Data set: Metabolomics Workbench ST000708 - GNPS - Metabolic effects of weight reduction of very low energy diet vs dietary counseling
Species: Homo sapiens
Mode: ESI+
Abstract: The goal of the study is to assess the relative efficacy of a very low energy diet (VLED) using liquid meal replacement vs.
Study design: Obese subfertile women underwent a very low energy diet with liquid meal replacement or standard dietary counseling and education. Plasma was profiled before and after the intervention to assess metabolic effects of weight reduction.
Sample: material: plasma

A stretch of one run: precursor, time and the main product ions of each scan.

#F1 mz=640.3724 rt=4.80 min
strong (>30%): 623.3151
medium (5-30%): 510.1884 511.1910 567.2531
weak (<5%): 223.0510 280.1162 336.1792 337.1801 454.1246 455.1259 566.2490 622.3082

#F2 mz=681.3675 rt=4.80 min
strong (>30%): 509.1850 621.3082
medium (5-30%): 335.1765 453.1223 565.2456 681.3719
weak (<5%): 223.0512 271.2061 279.1136

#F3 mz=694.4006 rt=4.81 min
strong (>30%): 694.3970
medium (5-30%): 74.0982 579.5342 621.3145
weak (<5%): 509.1874 566.2338

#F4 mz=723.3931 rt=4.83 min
strong (>30%): 102.1286 622.3112
medium (5-30%): 103.1316 510.1813 621.3058
weak (<5%): 509.1852 566.2319 621.3315 721.1160

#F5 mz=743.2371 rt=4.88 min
strong (>30%): 639.1584 743.2377
medium (5-30%): 59.0638 184.0761 522.1395 595.1584 602.4843 602.5419 616.1785 638.1757 643.3047 681.1506 683.1674 725.5430

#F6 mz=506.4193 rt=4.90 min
strong (>30%): 88.1132 506.4208
weak (<5%): 116.1493 453.2046

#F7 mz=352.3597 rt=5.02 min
strong (>30%): 352.3579
medium (5-30%): 127.0878 335.3304
weak (<5%): 101.0598

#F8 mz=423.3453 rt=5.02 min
strong (>30%): 423.3415
medium (5-30%): 151.0687 154.9295 165.0944 169.0842 177.0916 179.1123 214.9909 247.1701 251.1641 296.1877 317.2358 405.3280 405.3692

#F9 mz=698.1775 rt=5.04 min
strong (>30%): 638.1578 698.1797
medium (5-30%): 521.1426 594.1655 639.4591
weak (<5%): 498.1444 515.4626 579.1483 639.4849 656.1782

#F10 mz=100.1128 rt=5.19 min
strong (>30%): 55.0567 83.0868 100.1136
medium (5-30%): 58.0675
weak (<5%): 53.0424 53.0470 59.0606

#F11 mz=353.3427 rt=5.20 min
strong (>30%): 69.0720 285.2727
medium (5-30%): 86.0946 86.1005 127.0883 285.2896

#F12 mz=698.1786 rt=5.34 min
strong (>30%): 638.1568 698.1804
medium (5-30%): 521.1413 594.1674 656.1718
weak (<5%): 498.1526

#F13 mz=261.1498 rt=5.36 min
strong (>30%): 98.9756
medium (5-30%): 99.9789 140.0005 140.9606 141.0019 141.0368 158.9937 159.0342 160.0004 160.0339 200.0196 200.9746 201.0211 201.0658

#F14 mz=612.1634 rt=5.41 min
strong (>30%): 281.0515 297.0812 355.0691 612.1618
medium (5-30%): 207.0338 223.0604 266.9969 355.0834 371.1055 595.1375
weak (<5%): 223.0860 299.0550 357.0645 373.0987

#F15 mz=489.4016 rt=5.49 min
strong (>30%): 59.0594 204.9823 317.1017

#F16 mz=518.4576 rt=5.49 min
strong (>30%): 88.1125 88.1175 431.3511
medium (5-30%): 100.1137

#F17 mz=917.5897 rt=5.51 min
strong (>30%): 219.1740 469.3623 470.3679 471.3690 917.5942
medium (5-30%): 471.3248 524.2736 552.3359 575.2651 630.3462 631.3265 687.3865 752.5143 770.5139

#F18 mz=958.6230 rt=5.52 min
strong (>30%): 958.6243
medium (5-30%): 524.2849 800.4919 841.5945
weak (<5%): 219.1741 468.2429 570.4600 693.4235 752.5380 753.5208 764.0970 776.5128 800.5399

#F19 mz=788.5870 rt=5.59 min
strong (>30%): 603.5253 730.5347 788.5896
medium (5-30%): 184.0717 601.5327
weak (<5%): 602.5084

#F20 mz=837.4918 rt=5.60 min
strong (>30%): 652.5367 752.5244
medium (5-30%): 569.4493 693.4379 779.5351
weak (<5%): 569.4875 651.5272 693.4723 777.4260 834.8323

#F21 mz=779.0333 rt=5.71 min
strong (>30%): 595.4703 596.4745 719.4630 720.4611
medium (5-30%): 146.9815 573.4811 574.4886 595.5107 777.0536 777.4931 779.0396
weak (<5%): 595.4208 776.0497 777.0790

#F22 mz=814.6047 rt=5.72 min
strong (>30%): 756.5515
medium (5-30%): 184.0726 814.6073
weak (<5%): 625.5118 629.5348 629.5506 806.5203

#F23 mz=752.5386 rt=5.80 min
strong (>30%): 725.5585 726.5620 752.5387
medium (5-30%): 542.4843 543.4870 595.4694 596.4669 666.4869 667.4803 719.4555
weak (<5%): 569.4547 693.4449 725.5875 727.5610

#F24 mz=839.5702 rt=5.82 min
strong (>30%): 579.5409 652.5358 654.5505 781.5547
medium (5-30%): 184.0718 653.5426 779.4874 779.5286 780.5466 822.5425 822.5635
weak (<5%): 449.3649 756.5562 781.6169

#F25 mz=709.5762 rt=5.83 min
strong (>30%): 709.5765
medium (5-30%): 526.5137 650.5108
weak (<5%): 86.0976 184.0743 185.0754 186.0788 496.5001 496.5161 502.4894 502.5342 520.4910 707.2667 707.3090

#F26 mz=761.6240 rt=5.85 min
strong (>30%): 703.5712
medium (5-30%): 184.0708 744.5492
weak (<5%): 185.0763 576.5060 703.6220 718.4427 756.5588

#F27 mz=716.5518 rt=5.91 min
strong (>30%): 716.5535
medium (5-30%): 184.0724 601.5154 617.1800 698.5553
weak (<5%): 264.2698 518.5045 536.4944 573.4714 574.4866 575.4871 575.5076 616.1757 699.4850

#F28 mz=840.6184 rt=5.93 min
strong (>30%): 782.5684
medium (5-30%): 184.0733 655.5555 840.6138
weak (<5%): 651.5309

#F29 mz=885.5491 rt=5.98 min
strong (>30%): 885.5553
medium (5-30%): 283.0171 603.5385 625.5210 739.4538 825.4556
weak (<5%): 603.5200 625.4950 826.4850 849.4718

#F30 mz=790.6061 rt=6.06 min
strong (>30%): 605.5389 649.5192 732.5524
medium (5-30%): 184.0720 369.3499 603.5361 604.5370
weak (<5%): 404.3912

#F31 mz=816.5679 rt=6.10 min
strong (>30%): 758.5666 816.5616
medium (5-30%): 184.0722 627.5322
weak (<5%): 631.5518 799.5025 799.5444

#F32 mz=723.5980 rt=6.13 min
strong (>30%): 664.5268 723.5935
medium (5-30%): 361.2739 362.2746 540.5270
weak (<5%): 184.0744 362.2406 363.2498 484.2823 517.5229 540.5584 582.4982 625.5306 705.4985

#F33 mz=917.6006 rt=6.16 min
strong (>30%): 799.5153 917.6005
medium (5-30%): 219.1738 524.2769 564.3470 743.4429 857.5144 857.5390
weak (<5%): 217.1597 307.1176 346.1778 362.1658 742.4240 742.4540

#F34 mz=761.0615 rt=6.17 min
strong (>30%): 184.0730 185.0762
medium (5-30%): 186.0776
weak (<5%): 125.0000 758.1455

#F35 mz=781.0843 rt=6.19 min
strong (>30%): 597.4814 598.4876 721.4772 722.4741
medium (5-30%): 146.9806 575.4984 576.5035 758.5754 779.0716

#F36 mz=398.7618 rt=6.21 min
strong (>30%): 319.1951
medium (5-30%): 295.1945 398.7599
weak (<5%): 86.0981 125.0008 320.1930

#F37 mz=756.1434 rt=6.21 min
strong (>30%): 184.0724
weak (<5%): 124.9990

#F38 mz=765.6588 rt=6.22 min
strong (>30%): 580.5364
medium (5-30%): 579.5336 624.5042

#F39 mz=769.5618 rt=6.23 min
strong (>30%): 758.5657
medium (5-30%): 184.0727 502.3281 597.4812 721.4784 759.5675
weak (<5%): 575.5033

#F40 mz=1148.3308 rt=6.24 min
strong (>30%): 758.5669 780.5450 1148.3389
medium (5-30%): 184.0731 721.4653 759.5731 781.5539
weak (<5%): 597.4833

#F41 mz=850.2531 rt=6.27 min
strong (>30%): 355.0694 850.2497
medium (5-30%): 281.0511 341.0187 371.1021 429.0877 445.1173 503.1078 815.2172
weak (<5%): 266.9985 297.0820 415.0370 577.1267 665.5574

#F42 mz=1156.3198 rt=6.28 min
strong (>30%): 784.5787 1156.3264
medium (5-30%): 579.5342 758.5686 759.5806 778.0495 806.5544
weak (<5%): 478.3334 760.5822 764.5388 777.5471 780.5561 781.5936 785.5847

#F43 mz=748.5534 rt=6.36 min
strong (>30%): 184.0735 359.2570 361.2725 388.2616 390.2758 607.5061
medium (5-30%): 185.0767 482.2646 484.2786 579.5345 730.5164
weak (<5%): 186.0775 292.3009

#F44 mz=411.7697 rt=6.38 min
strong (>30%): 319.1929 345.2060 411.7673
medium (5-30%): 153.0230 163.0125 319.2201 321.2022 321.2138 345.2338
weak (<5%): 163.0209

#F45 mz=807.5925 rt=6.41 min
strong (>30%): 624.5031 748.4974
medium (5-30%): 146.9812 602.5257 623.4986 747.4925

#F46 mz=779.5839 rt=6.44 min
strong (>30%): 579.5345 580.5349
medium (5-30%): 184.0742 607.5547 638.5226 762.5857
weak (<5%): 594.5590 694.5039 753.5721 753.5934 762.5536

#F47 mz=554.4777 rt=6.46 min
strong (>30%): 257.2135 337.2759 519.4357 554.4747
medium (5-30%): 263.2358 283.2294 311.2606
weak (<5%): 133.0992 245.2278 339.2907 536.5024 537.4396

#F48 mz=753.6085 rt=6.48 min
strong (>30%): 570.5201 694.5099 742.5719
medium (5-30%): 184.0740 705.4829 743.5774
weak (<5%): 146.9803

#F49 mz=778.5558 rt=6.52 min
strong (>30%): 579.5305 778.5547
medium (5-30%): 637.5159
weak (<5%): 593.5504

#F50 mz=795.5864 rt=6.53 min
strong (>30%): 579.5327 795.5856
medium (5-30%): 184.0720 778.5580
weak (<5%): 185.0755 612.5009 736.4999

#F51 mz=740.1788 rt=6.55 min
strong (>30%): 599.5170
medium (5-30%): 184.0777

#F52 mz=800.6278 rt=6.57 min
strong (>30%): 742.5736
medium (5-30%): 184.0728 800.6180

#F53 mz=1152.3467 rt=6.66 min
strong (>30%): 760.5944 782.5698 1152.3303 1152.3639
medium (5-30%): 599.4999 723.5042 760.5529 761.5406 761.5800 761.5983 762.6016 783.5524 783.5840 784.5313

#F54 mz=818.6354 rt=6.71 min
strong (>30%): 760.5838
medium (5-30%): 184.0726

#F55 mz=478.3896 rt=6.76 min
strong (>30%): 88.1137 478.3927
medium (5-30%): 337.2759
weak (<5%): 337.3091

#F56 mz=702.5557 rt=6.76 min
strong (>30%): 337.2733 338.2778 339.2808 561.5191
medium (5-30%): 364.2599 365.2685 366.2645
weak (<5%): 266.2852 267.2895 461.2825 462.2853 559.5038 560.5160 684.5347

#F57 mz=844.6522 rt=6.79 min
strong (>30%): 786.5980
medium (5-30%): 184.0723 844.6489

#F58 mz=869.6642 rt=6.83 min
strong (>30%): 786.5988
medium (5-30%): 184.0735 811.6016 869.6530
weak (<5%): 684.5882

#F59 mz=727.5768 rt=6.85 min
strong (>30%): 337.2732 338.2762 363.2876 364.2908 390.2753 391.2794 586.5246
medium (5-30%): 365.2642 460.2795 461.2833 709.5361
weak (<5%): 293.3018 585.5209 725.2287

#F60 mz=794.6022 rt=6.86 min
strong (>30%): 653.5439 794.5949
medium (5-30%): 184.0728
weak (<5%): 651.5314 652.5358

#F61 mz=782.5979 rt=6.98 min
strong (>30%): 782.5992
medium (5-30%): 184.0726 739.4602
weak (<5%): 459.2251 627.5320 641.5455 723.4885 723.5273 780.0886

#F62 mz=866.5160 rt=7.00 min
strong (>30%): 763.4535 806.4966
medium (5-30%): 343.1960 866.5116
weak (<5%): 479.1918 627.5218 627.5460

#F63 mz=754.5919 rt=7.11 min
strong (>30%): 390.3060 391.3105 613.5533
medium (5-30%): 364.2617 365.2642 366.2671 389.3040
weak (<5%): 513.3141 514.3165 611.5396 612.5436 736.5464

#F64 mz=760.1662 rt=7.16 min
strong (>30%): 184.0727
medium (5-30%): 185.0761 619.5393
weak (<5%): 221.0867 355.0659 758.1263 758.2118

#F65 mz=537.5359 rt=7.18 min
strong (>30%): 282.2806 537.5285
medium (5-30%): 264.2668 265.2707 266.2756 281.2975 283.2858 519.5313
weak (<5%): 253.2617 267.2849 299.3123 310.3055 416.0414 535.8376

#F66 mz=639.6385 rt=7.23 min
strong (>30%): 88.1127
medium (5-30%): 534.5093 534.5290

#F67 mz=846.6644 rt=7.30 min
strong (>30%): 788.6177
medium (5-30%): 184.0723
weak (<5%): 705.5915 786.4919

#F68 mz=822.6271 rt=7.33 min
strong (>30%): 822.6324
medium (5-30%): 184.0727 681.5839
weak (<5%): 625.5173 639.5676 656.5767 763.5315 763.5800 764.5958 764.6295 766.5380 820.0110

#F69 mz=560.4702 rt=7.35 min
strong (>30%): 525.4820 560.4698
medium (5-30%): 286.2434 287.2513 314.2729 315.2779 543.4111
weak (<5%): 95.0850 285.2371 313.2775

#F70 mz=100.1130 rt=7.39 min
strong (>30%): 55.0574 83.0874 100.1139
medium (5-30%): 58.0670
weak (<5%): 53.0410 58.0323

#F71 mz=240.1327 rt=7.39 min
strong (>30%): 85.0407 127.0848 240.1342
medium (5-30%): 149.0217 180.9836 198.0854
weak (<5%): 88.1145 105.0346 154.0995 156.0752 157.9756 198.0960 198.1248 223.1060

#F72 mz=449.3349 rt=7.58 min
strong (>30%): 59.0633 449.3388
weak (<5%): 328.9811 350.3410 410.3149 419.3167

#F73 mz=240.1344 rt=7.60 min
strong (>30%): 85.0411 127.0866 240.1330
medium (5-30%): 149.0258 180.9800 198.0841
weak (<5%): 177.0530 181.1006

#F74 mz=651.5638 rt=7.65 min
strong (>30%): 651.5637
medium (5-30%): 59.0611
weak (<5%): 59.0730

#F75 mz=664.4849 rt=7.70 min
strong (>30%): 495.2646 496.2686 552.3328 608.3916
medium (5-30%): 383.1429 384.1445 439.1997 440.2019 551.3268 607.3910
weak (<5%): 327.0779 328.0793 629.5233

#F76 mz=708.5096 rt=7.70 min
strong (>30%): 607.3865 663.4521 708.5067
medium (5-30%): 439.2064 495.2655 551.3265

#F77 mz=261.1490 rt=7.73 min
strong (>30%): 98.9760
medium (5-30%): 99.9801 140.0005 141.0050 158.9951 159.0349 160.0012 160.0361 201.0268 201.0616
weak (<5%): 140.9675 178.0582 184.0652 201.0770

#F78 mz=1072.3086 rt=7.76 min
strong (>30%): 1072.3047
medium (5-30%): 355.0706 371.1043 429.0910 445.1194 1037.2633
weak (<5%): 223.0608 266.9922 281.0536 341.0226 503.1044 519.1306 1037.3013 1068.8784

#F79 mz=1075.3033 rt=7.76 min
strong (>30%): 1075.3052
medium (5-30%): 355.0797 371.1028 430.0945 431.0727 504.1273 685.4268 1015.5959 1040.2738
weak (<5%): 342.0150 372.0966 447.1239 912.5439 1040.2258

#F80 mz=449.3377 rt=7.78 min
strong (>30%): 59.0628 449.3401
weak (<5%): 59.0835

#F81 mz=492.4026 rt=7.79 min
strong (>30%): 102.1277
medium (5-30%): 100.1141 307.1103 363.1717 419.2260 475.2987
weak (<5%): 60.0844 251.0552 325.2131 363.2053 391.2628 391.2957 475.3230

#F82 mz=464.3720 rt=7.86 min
strong (>30%): 74.0987 343.0114 431.0857 447.1242 464.3766
medium (5-30%): 141.1191 207.0245 341.0159 342.0096 381.2008 429.0879 447.1011
weak (<5%): 75.0589 339.1847

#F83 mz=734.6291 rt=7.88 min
strong (>30%): 734.6289
medium (5-30%): 88.1110 489.3879 576.4939 576.5067 609.2595 676.4635 676.4861
weak (<5%): 88.1217 184.0724 237.1115 356.9763 591.4790 627.2546

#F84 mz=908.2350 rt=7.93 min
strong (>30%): 908.2443
medium (5-30%): 266.9950 341.0177 355.0693 371.1024 445.1152 764.5910 823.6695
weak (<5%): 223.0600 281.0531 297.0806 429.0817 519.1392 764.6107

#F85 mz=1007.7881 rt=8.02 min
strong (>30%): 413.2646 617.5085 1007.7838

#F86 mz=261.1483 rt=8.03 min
strong (>30%): 98.9752
medium (5-30%): 99.9772 140.0055 141.0031 159.0019 159.0330 159.9986 160.0367 201.0651
weak (<5%): 160.0090

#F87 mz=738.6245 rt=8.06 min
strong (>30%): 738.6202
medium (5-30%): 439.3441 465.3513 467.3710 493.3910 549.4886 580.5187 703.5894
weak (<5%): 437.3264 465.3744 467.4026 493.3693 577.5140 703.5541

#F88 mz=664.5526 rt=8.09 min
strong (>30%): 341.3050 342.3079 343.3115 629.5394 647.5527
medium (5-30%): 203.1780 269.2255 270.2286 287.2366 288.2388 289.2448 361.2726 362.2778 363.2794

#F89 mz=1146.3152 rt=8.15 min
strong (>30%): 1146.3246
medium (5-30%): 355.0790 371.1043 445.1274 835.1672 835.6638 836.1710 837.6564 1086.6143 1086.6538
weak (<5%): 281.0516 429.0935 577.1243 1098.0828

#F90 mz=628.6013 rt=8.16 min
strong (>30%): 628.5946
medium (5-30%): 262.2527 262.2732 264.2684 280.2650 282.2745 593.5322 610.5853 610.5997 626.5561
weak (<5%): 250.2543 341.2977 341.3073 593.5601

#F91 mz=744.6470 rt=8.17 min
strong (>30%): 100.1091 184.0744 430.3325 603.5248 603.5461 603.5598 629.5434 643.5293
medium (5-30%): 100.1194 344.1819 428.3190 603.6066 643.5493
